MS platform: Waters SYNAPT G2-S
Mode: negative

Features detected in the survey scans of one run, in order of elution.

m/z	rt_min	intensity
845.426	10.40	1.1e3
909.535	10.40	1.0e3
782.493	10.40	9.2e2
982.520	10.40	7.6e2
793.395	10.40	7.6e2
969.548	10.40	6.7e2
279.163	10.40	6.6e2
832.450	10.40	6.4e2
732.370	10.40	5.7e2
620.423	10.40	4.9e2
910.567	10.40	4.8e2
659.513	10.40	4.3e2
896.537	10.40	4.2e2
734.549	10.40	3.7e2
874.473	10.42	2.5e3
909.544	10.42	1.3e3
527.306	10.42	1.2e3
818.528	10.42	1.1e3
988.490	10.42	7.6e2
962.480	10.42	7.6e2
646.206	10.42	5.1e2
933.528	10.43	1.2e3
865.451	10.43	1.1e3
524.336	10.43	1.0e3
743.485	10.43	7.0e2
295.228	10.43	6.1e2
765.557	10.43	5.9e2
793.407	10.43	5.5e2
920.560	10.43	5.0e2
737.498	10.43	4.2e2
619.420	10.46	1.5e3
824.546	10.46	9.3e2
825.458	10.46	8.9e2
919.444	10.46	5.7e2
887.460	10.46	5.3e2
953.546	10.46	5.3e2
873.572	10.46	4.4e2
526.350	10.48	2.8e3
875.474	10.48	2.5e3
466.331	10.48	1.7e3
822.434	10.48	1.6e3
984.459	10.48	9.5e2
964.507	10.48	8.7e2
831.445	10.48	7.6e2
761.474	10.48	6.6e2
903.555	10.48	6.1e2
932.470	10.48	6.1e2
877.483	10.48	6.1e2
820.563	10.48	5.4e2
784.523	10.48	5.3e2
892.647	10.48	4.8e2
928.530	10.48	4.2e2
734.502	10.48	4.1e2
718.536	10.50	1.2e3
905.444	10.50	1.1e3
874.552	10.50	7.2e2
395.255	10.50	7.2e2
841.504	10.50	6.3e2
791.430	10.50	5.7e2
808.542	10.50	5.1e2
821.564	10.50	4.9e2
951.524	10.51	1.2e3
843.521	10.51	1.1e3
216.854	10.51	9.8e2
890.571	10.51	9.8e2
846.521	10.51	7.1e2
795.511	10.51	7.1e2
844.499	10.51	6.3e2
564.329	10.51	5.4e2
761.494	10.51	4.8e2
918.486	10.51	4.6e2
538.314	10.51	4.6e2
874.486	10.53	2.4e3
800.512	10.53	1.8e3
809.523	10.53	8.0e2
812.440	10.53	6.9e2
838.433	10.53	6.0e2
889.500	10.53	5.2e2
498.262	10.53	4.7e2
365.269	10.55	2.0e3
947.510	10.55	1.7e3
963.505	10.55	1.6e3
904.441	10.55	1.6e3
504.309	10.55	1.4e3
824.566	10.55	1.3e3
895.546	10.55	1.1e3
874.453	10.55	9.4e2
817.523	10.55	9.1e2
790.430	10.55	7.9e2
789.550	10.55	7.8e2
966.521	10.55	6.9e2
757.513	10.55	5.6e2
865.497	10.55	4.8e2
829.486	10.55	4.6e2
749.501	10.55	3.9e2
562.224	10.57	2.1e3
816.438	10.57	1.8e3
505.241	10.57	1.7e3
899.523	10.57	9.0e2
981.521	10.57	6.5e2
